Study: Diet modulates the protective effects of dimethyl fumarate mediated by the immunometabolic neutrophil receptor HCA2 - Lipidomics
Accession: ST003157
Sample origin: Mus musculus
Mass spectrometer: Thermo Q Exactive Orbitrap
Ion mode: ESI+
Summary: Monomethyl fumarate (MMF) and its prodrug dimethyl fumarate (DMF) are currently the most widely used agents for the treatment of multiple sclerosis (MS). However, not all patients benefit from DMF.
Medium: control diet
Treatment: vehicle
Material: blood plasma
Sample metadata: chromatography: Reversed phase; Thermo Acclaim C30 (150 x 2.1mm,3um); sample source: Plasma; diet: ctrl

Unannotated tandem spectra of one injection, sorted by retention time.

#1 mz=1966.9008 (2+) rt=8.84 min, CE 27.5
m/z,Relative
526.333,4
599.507,7
621.487,100
622.490,27
745.480,65
746.481,22
782.571,42
783.572,12
796.585,6
804.554,100
805.556,33
806.554,5
1564.120,5
1586.125,6

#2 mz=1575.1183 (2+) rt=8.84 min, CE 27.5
m/z,Relative
313.275,5
478.330,9
526.330,15
599.505,9
621.487,100
622.490,44
745.480,61
746.482,24
782.571,33
783.574,17
796.588,4
804.554,78
805.556,40
806.561,6

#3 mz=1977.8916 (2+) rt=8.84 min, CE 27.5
m/z,Relative
313.274,4
599.506,9
621.487,100
622.490,26
745.480,61
746.482,22
804.554,79
805.557,26

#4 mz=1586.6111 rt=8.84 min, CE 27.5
m/z,Relative
146.982,20
198.090,4
313.275,5
599.504,8
621.487,100
622.490,11
745.480,37
746.482,5
804.554,25

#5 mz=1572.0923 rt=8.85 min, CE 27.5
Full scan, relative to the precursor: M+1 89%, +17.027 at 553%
m/z,Relative
184.074,100

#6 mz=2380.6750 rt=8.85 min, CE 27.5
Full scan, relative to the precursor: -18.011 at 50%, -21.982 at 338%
m/z,Relative
184.074,96
198.090,27
480.159,8
526.330,11
574.562,7
621.489,100
622.490,19
623.505,10
647.508,18
745.483,58
746.487,16
771.506,9
804.546,45
805.553,16

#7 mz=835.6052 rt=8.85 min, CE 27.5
m/z,Relative
86.097,6
91.951,4
184.074,100
185.078,18
186.079,5

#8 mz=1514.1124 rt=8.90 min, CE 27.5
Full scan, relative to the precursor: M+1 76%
m/z,Relative
184.074,100

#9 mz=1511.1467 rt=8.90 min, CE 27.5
m/z,Relative
112.566,6
128.742,7
154.085,6
184.074,100
192.975,6
194.569,6
224.775,7
755.258,7
945.384,8

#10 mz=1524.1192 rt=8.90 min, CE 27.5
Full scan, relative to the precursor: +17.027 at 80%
m/z,Relative
184.074,100

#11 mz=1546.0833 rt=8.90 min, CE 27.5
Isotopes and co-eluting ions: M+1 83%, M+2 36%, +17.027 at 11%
m/z,Relative
184.074,100
621.487,14

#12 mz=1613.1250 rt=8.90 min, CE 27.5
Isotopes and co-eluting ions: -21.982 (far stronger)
m/z,Relative
146.982,52
184.074,18
621.487,100
622.489,52
647.503,80
648.507,52
745.482,31
746.483,21
771.490,27
772.505,17
804.557,20
805.555,15
830.565,23
831.570,16

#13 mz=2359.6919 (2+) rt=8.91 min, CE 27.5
m/z,Relative
621.487,79
622.490,37
647.504,12
745.480,57
746.484,28
782.573,74
783.573,29
804.553,100
805.560,46
806.566,15
808.588,16
1564.110,14
1586.129,11
1588.141,11

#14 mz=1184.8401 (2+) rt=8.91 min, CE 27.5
m/z,Relative
184.074,100
244.731,10
348.768,9
362.826,10
621.488,50
622.497,22
733.446,14
746.483,18
782.562,20
804.556,28
1063.959,12
1315.713,13
1539.840,15
1984.210,18

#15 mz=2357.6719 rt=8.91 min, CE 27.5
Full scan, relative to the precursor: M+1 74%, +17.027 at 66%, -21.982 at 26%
m/z,Relative
184.074,100
198.089,8
599.512,6
621.489,66
622.485,21
745.478,30
746.488,11
766.910,4
782.575,8
804.556,36
805.556,14
1161.239,5
1349.935,4
2055.053,5

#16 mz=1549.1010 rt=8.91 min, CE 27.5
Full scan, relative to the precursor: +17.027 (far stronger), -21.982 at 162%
m/z,Relative
184.074,100
185.077,10

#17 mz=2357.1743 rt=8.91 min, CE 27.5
m/z,Relative
184.074,100
185.077,6
198.089,6
599.503,5
621.487,61
622.494,15
647.502,7
745.480,30
746.488,9
782.573,6
804.556,25
805.562,13
922.261,5
1179.242,6

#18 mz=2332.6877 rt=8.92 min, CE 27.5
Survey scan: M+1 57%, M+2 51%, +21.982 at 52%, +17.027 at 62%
m/z,Relative
184.074,100
507.834,6
621.488,5
808.596,7
1601.506,5

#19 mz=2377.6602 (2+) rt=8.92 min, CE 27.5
m/z,Relative
621.485,83
622.490,58
647.507,23
745.485,56
746.477,22
782.573,32
783.570,22
804.554,100
805.563,30
808.585,25
830.565,40
1600.716,21
1628.999,22
3363.017,23

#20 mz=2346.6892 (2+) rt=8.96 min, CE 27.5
m/z,Relative
597.491,29
598.495,26
621.487,100
622.492,38
647.501,23
721.480,46
745.480,53
746.483,43
780.558,57
781.564,41
782.570,68
804.552,95
805.556,37
3630.227,23

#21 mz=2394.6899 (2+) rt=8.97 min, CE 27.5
m/z,Relative
599.500,9
621.487,93
622.491,26
647.502,48
648.510,13
745.480,69
746.489,14
771.493,35
772.499,8
804.554,100
805.560,24
830.571,54
831.577,11
1612.139,10

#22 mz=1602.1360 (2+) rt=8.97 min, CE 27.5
m/z,Relative
621.489,78
622.489,47
647.504,100
648.505,57
745.480,48
746.485,27
771.498,63
772.504,22
782.572,37
804.556,59
805.556,35
808.595,24
830.571,55
831.577,41

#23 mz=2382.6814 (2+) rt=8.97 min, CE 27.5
m/z,Relative
597.490,13
621.487,100
622.491,24
647.503,50
648.509,12
721.483,11
745.479,69
746.483,23
771.499,32
780.557,25
804.553,94
805.557,39
830.568,52
831.569,18

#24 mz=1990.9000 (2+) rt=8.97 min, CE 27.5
m/z,Relative
597.490,9
599.512,9
621.487,100
622.491,32
647.504,49
648.499,8
721.482,9
745.479,67
746.489,17
771.494,34
780.554,14
804.554,92
805.558,22
830.571,36

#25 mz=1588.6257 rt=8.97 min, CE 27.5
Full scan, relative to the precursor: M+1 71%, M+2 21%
m/z,Relative
146.982,27
184.074,100
597.488,21
621.488,25
622.490,17
623.494,8
647.503,32
648.506,7
721.482,10
745.478,10
746.486,7
771.497,12
780.557,9
830.572,9

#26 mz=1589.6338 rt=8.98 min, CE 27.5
m/z,Relative
146.982,5
184.074,100
597.487,4
647.502,6
648.512,5

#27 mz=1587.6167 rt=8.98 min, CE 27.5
m/z,Relative
146.982,41
184.074,41
597.488,29
621.486,100
622.491,54
647.503,31
721.483,13
745.480,35
746.483,24
771.498,13
780.554,12
804.556,21
805.556,15
830.565,11

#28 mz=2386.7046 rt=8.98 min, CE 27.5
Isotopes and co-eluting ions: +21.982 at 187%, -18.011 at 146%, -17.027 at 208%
m/z,Relative
184.074,100
198.089,11
597.489,12
621.484,19
622.491,10
647.500,30
648.502,23
721.482,12
745.483,10
771.499,14
781.559,9
804.560,12
830.572,12
831.583,9

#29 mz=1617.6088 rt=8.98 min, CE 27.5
m/z,Relative
184.074,100
185.077,6

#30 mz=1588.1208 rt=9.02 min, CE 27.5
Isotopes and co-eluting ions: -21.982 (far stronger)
m/z,Relative
146.982,52
184.074,80
257.568,7
318.943,6
575.505,17
590.994,8
597.488,73
647.502,100
721.482,29
771.498,34
780.560,27
830.576,26
854.321,8
1259.584,9

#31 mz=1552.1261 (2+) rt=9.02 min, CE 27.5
m/z,Relative
502.332,24
575.509,29
597.485,100
598.494,41
621.491,24
647.510,30
721.480,61
722.487,23
758.577,30
780.555,94
781.562,38
782.569,22
804.555,17
830.574,18

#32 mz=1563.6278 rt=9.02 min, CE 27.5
m/z,Relative
146.982,12
184.074,100
597.488,16
598.489,8
621.490,8
622.490,6
647.508,5
721.478,8
780.552,9

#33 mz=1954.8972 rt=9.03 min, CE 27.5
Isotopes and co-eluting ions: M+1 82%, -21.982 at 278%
m/z,Relative
146.982,49
184.074,50
575.504,29
597.486,100
598.494,32
619.858,14
621.489,39
647.508,35
670.615,18
721.480,68
745.491,19
780.554,74
944.255,17
1795.144,16

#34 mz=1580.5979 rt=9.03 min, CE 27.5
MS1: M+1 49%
m/z,Relative
184.074,100
185.078,8
608.126,5
836.101,5
1012.225,6

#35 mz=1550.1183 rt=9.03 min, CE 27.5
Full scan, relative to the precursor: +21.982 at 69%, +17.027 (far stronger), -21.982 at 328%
m/z,Relative
184.074,100
185.077,8
597.490,6
721.489,4

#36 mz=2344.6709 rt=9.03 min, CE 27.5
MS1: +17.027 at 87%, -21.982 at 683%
m/z,Relative
184.074,100
400.336,25
478.328,30
582.000,30
597.482,47
672.186,33
700.301,30
1199.358,42
1312.538,34
1452.079,36
2118.054,42

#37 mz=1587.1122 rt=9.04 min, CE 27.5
m/z,Relative
115.125,49
139.449,43
146.613,51
340.943,83
349.036,74
478.047,100

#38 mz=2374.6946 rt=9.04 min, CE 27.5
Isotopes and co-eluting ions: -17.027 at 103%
m/z,Relative
184.074,100
246.571,9
260.248,9
300.559,8
397.953,10
416.140,10
554.809,12
633.295,11
1040.747,12
1815.104,16

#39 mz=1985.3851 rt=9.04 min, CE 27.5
m/z,Relative
170.853,42
171.983,35
184.074,100
257.369,47
274.156,64
406.494,59
557.673,62
787.840,66
887.393,71
920.582,70

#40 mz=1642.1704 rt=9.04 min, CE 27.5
m/z,Relative
125.412,8
126.963,9
184.074,100
286.927,14
917.874,17

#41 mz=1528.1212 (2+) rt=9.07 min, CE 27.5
m/z,Relative
478.330,11
502.331,30
575.506,24
576.510,9
597.487,94
598.492,35
721.481,69
722.484,25
758.573,43
759.574,20
780.554,100
781.556,52
1148.836,9
1528.113,13

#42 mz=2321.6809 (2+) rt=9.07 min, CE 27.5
m/z,Relative
575.505,14
597.488,64
598.491,16
621.489,7
647.505,12
721.480,65
722.486,14
771.497,7
780.553,100
781.560,24
782.559,6
804.564,5
830.576,15
1538.113,11

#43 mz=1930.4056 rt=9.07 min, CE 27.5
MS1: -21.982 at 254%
m/z,Relative
146.982,53
184.074,33
198.090,14
575.507,25
576.506,8
597.487,100
598.489,30
621.484,28
622.487,10
623.505,9
721.481,65
722.485,19
780.553,64
781.560,25

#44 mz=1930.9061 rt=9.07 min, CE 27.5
m/z,Relative
146.982,57
184.074,75
198.089,14
575.504,28
597.487,100
598.489,36
621.491,15
622.492,11
623.507,11
721.481,63
722.485,25
780.554,69
781.559,30
806.576,12

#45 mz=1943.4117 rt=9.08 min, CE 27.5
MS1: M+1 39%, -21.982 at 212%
m/z,Relative
146.982,56
184.074,54
198.089,13
575.507,25
576.510,10
597.487,100
598.491,38
647.501,31
648.509,15
721.480,58
722.487,26
771.497,12
780.554,63
781.558,29

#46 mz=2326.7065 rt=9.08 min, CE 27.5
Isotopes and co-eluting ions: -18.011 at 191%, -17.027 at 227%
m/z,Relative
184.074,100
185.077,8
758.576,5

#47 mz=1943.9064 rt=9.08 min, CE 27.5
m/z,Relative
146.982,63
184.074,81
198.089,10
575.504,29
576.510,9
597.488,100
598.492,41
599.502,9
647.503,30
648.508,14
721.480,51
722.485,23
780.553,45
781.558,16

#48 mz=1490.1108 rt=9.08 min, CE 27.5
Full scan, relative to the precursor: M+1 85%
m/z,Relative
184.074,100

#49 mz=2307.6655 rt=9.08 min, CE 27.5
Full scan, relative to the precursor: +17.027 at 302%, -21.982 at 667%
m/z,Relative
184.074,100
198.089,22
478.331,19
502.331,23
575.505,11
576.501,8
597.486,35
721.481,29
777.542,9
780.556,25
781.550,10

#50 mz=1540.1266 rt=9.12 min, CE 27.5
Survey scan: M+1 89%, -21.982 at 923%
m/z,Relative
146.982,6
184.074,100
597.487,4
598.490,4

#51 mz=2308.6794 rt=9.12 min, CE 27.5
m/z,Relative
184.074,52
198.090,33
478.337,17
502.334,25
503.337,15
575.506,33
597.487,100
598.493,18
621.490,18
721.480,76
722.489,15
745.483,11
780.554,83
781.569,13

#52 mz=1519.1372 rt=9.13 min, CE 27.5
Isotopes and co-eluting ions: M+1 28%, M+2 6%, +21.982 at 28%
m/z,Relative
184.074,100
185.078,16
186.078,5

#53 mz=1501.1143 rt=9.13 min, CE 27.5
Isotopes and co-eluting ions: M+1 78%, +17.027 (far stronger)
m/z,Relative
125.001,5
184.074,100
185.078,6

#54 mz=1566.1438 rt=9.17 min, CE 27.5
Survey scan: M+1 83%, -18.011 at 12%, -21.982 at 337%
m/z,Relative
184.074,100

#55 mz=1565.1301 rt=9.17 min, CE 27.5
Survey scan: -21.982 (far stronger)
m/z,Relative
146.982,42
184.074,100
575.504,10
597.488,31
598.490,16
623.503,32
624.505,16
721.481,16
722.484,9
747.497,12
780.553,13
781.556,10
806.570,13
807.577,8

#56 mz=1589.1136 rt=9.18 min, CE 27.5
m/z,Relative
123.257,7
125.000,7
128.341,7
146.982,39
184.074,100
216.524,8
262.806,9
280.608,10
569.787,17
575.503,14
597.486,18
647.503,20
721.479,23
1302.183,15

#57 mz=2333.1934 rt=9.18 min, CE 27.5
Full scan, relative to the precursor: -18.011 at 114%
m/z,Relative
184.074,100
198.089,43
478.334,34
502.334,59
597.490,73
598.497,31
721.484,37
722.480,29
744.473,26
780.557,73
955.527,29
1171.495,30
1707.348,37
1816.153,33

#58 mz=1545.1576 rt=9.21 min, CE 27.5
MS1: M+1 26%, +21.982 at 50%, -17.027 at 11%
m/z,Relative
184.074,100
185.078,15
186.078,6

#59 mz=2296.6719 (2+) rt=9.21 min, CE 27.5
m/z,Relative
575.506,12
597.488,59
598.491,13
721.480,56
722.484,10
772.592,4
780.554,100
781.557,23
1538.116,9
1539.132,6

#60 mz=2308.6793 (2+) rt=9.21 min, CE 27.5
m/z,Relative
575.505,13
597.487,58
598.491,18
623.503,12
721.481,53
722.483,16
747.497,10
780.554,100
781.557,38
782.560,6
806.570,20
807.572,7
1538.125,7
1539.128,7

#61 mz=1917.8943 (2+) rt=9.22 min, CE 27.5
m/z,Relative
575.505,15
597.487,71
598.491,19
721.480,61
722.484,17
780.554,100
781.558,31
1538.123,5
1539.131,6

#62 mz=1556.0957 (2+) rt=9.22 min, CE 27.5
m/z,Relative
478.331,32
479.337,7
502.331,100
503.334,27
504.345,13
575.506,14
680.244,13
812.492,16
813.497,8
1164.816,16
1165.305,7
1177.328,17
1177.825,51
1178.323,28

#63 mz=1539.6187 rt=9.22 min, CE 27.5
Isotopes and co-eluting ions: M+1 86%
m/z,Relative
146.982,100
184.074,99
198.090,13
465.240,5
575.505,26
576.508,16
597.487,87
598.491,65
599.491,6
721.480,42
722.484,34
780.555,38
781.557,31
782.563,8

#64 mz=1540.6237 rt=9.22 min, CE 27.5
m/z,Relative
146.982,10
184.074,100
597.487,7
598.491,6

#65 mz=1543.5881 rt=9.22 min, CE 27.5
m/z,Relative
184.074,100
185.077,6

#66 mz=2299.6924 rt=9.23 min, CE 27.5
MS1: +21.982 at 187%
m/z,Relative
184.074,100
198.090,10
575.504,9
576.511,4
597.488,38
598.492,23
599.497,7
721.481,20
722.482,15
723.489,8
758.575,9
780.554,27
781.556,23
782.564,7

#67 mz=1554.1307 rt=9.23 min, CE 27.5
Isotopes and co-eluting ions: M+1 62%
m/z,Relative
146.982,21
184.074,100
198.090,9
502.330,18
575.504,6
597.487,17
598.492,11
623.504,13
721.481,11
722.481,6
747.495,6
780.552,12
781.553,7
806.560,6

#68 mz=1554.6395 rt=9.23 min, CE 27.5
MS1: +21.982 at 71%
m/z,Relative
146.982,18
184.074,100
185.077,7
198.089,11
502.330,15
503.337,6
504.347,5
597.487,16
598.490,9
623.506,11
624.508,5
721.483,6
747.497,5
780.545,6

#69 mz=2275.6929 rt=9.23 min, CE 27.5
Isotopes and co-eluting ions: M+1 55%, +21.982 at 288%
m/z,Relative
184.074,100
185.077,6
758.569,10
759.578,4

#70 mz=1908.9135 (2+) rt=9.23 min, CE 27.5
m/z,Relative
597.491,18
598.495,10
721.486,17
722.490,11
758.572,100
759.578,29
780.549,23
781.561,14
784.593,15
785.589,9
1122.129,7
1516.120,17
1517.116,11
1602.106,9

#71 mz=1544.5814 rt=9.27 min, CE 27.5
m/z,Relative
184.074,100
185.077,12

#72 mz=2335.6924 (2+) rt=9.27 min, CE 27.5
m/z,Relative
575.502,13
597.487,62
598.490,17
623.503,60
624.506,15
721.481,66
722.484,18
747.497,45
748.497,14
780.554,100
781.556,34
806.570,83
807.573,31
1564.146,11

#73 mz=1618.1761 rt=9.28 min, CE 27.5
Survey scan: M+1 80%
m/z,Relative
184.074,100

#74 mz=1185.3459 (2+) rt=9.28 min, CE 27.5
m/z,Relative
575.507,9
597.487,50
598.491,15
601.521,20
623.503,100
624.506,27
721.481,30
722.484,7
747.496,56
748.501,19
780.554,36
781.560,11
806.569,63
807.574,23

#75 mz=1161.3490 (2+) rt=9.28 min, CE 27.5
m/z,Relative
184.074,96
507.793,23
575.516,22
597.487,100
598.484,75
599.497,33
721.476,52
722.485,55
723.491,31
740.058,25
780.554,62
781.558,54
782.561,42
1710.449,21

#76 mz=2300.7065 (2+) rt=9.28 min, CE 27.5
m/z,Relative
597.487,33
598.493,20
721.480,30
722.484,22
758.570,100
759.579,24
780.558,64
781.560,29
782.563,13
784.593,42
785.594,15
1542.150,25
1610.440,13
3099.298,16

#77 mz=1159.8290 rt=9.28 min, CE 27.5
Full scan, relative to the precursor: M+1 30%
m/z,Relative
86.097,31
91.952,37
146.982,100
392.965,5
507.103,5
529.935,5
542.108,5
575.502,19
597.489,74
598.488,19
721.481,34
722.488,7
780.551,29
781.558,8

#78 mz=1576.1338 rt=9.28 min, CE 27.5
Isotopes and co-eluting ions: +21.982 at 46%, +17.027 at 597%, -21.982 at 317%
m/z,Relative
146.982,30
184.074,100
185.077,14
198.089,10
304.761,5
358.605,4
371.891,5
386.176,5
575.505,8
597.489,23
623.507,15
721.486,10
747.506,10
780.548,7

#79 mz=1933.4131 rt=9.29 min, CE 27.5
m/z,Relative
146.982,21
184.074,100
198.090,7
575.505,7
597.486,27
598.488,11
623.501,14
624.504,7
721.480,15
722.484,7
747.493,6
780.553,17
781.558,8
806.565,7

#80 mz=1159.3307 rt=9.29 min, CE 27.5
m/z,Relative
86.097,38
91.949,47
91.955,15
146.982,95
317.838,9
386.830,9
470.776,9
575.505,41
597.489,100
721.476,47
726.559,9
780.556,39
1114.064,10

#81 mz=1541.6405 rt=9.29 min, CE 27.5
m/z,Relative
184.074,100

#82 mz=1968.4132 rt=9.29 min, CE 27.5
m/z,Relative
146.982,78
184.074,43
198.090,21
575.509,23
597.487,80
621.487,18
623.503,100
624.509,18
647.504,21
721.484,48
747.492,60
780.552,49
781.562,22
806.571,62

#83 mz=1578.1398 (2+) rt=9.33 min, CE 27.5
m/z,Relative
597.487,47
598.492,16
601.520,19
623.503,94
624.506,38
721.481,33
747.495,72
748.501,31
758.577,18
780.551,39
781.557,20
806.568,100
807.572,53
820.591,14

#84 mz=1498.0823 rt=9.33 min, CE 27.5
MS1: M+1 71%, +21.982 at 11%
m/z,Relative
184.074,100

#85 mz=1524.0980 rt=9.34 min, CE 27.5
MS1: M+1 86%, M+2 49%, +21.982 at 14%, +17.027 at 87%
m/z,Relative
184.074,100

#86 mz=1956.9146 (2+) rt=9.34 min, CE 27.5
m/z,Relative
575.506,15
597.488,61
598.490,17
601.521,19
623.503,84
624.508,22
721.481,53
722.483,18
747.496,65
748.500,19
780.554,85
781.557,29
806.570,100
807.572,29

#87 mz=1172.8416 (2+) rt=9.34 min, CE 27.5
m/z,Relative
575.506,30
597.488,100
598.490,28
601.522,12
623.503,51
624.507,13
721.481,69
722.482,19
747.495,35
748.503,10
780.554,84
781.561,25
806.571,35
807.576,11

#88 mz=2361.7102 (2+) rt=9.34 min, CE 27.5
m/z,Relative
597.490,35
598.494,15
623.505,68
624.511,27
721.479,48
722.482,14
747.496,60
748.501,22
780.549,59
781.560,23
806.569,100
807.576,35
2123.788,15
2251.679,15

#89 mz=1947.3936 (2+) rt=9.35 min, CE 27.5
m/z,Relative
597.486,80
598.495,46
623.504,82
624.508,38
721.480,66
722.474,37
747.495,53
748.501,28
758.573,24
780.555,100
781.556,62
784.587,30
806.569,91
807.578,46

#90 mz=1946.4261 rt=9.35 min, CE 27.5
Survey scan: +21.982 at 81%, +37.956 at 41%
m/z,Relative
146.982,34
184.074,100
198.089,10
597.488,44
598.490,13
623.503,30
624.505,16
721.480,21
722.481,10
747.496,15
780.553,27
781.563,11
806.568,16
807.575,11

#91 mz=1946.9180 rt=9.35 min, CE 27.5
m/z,Relative
146.982,27
184.074,100
198.089,6
597.488,26
598.488,15
623.503,22
624.508,8
721.477,16
722.488,8
747.494,10
780.552,15
781.557,8
806.569,14
807.574,9
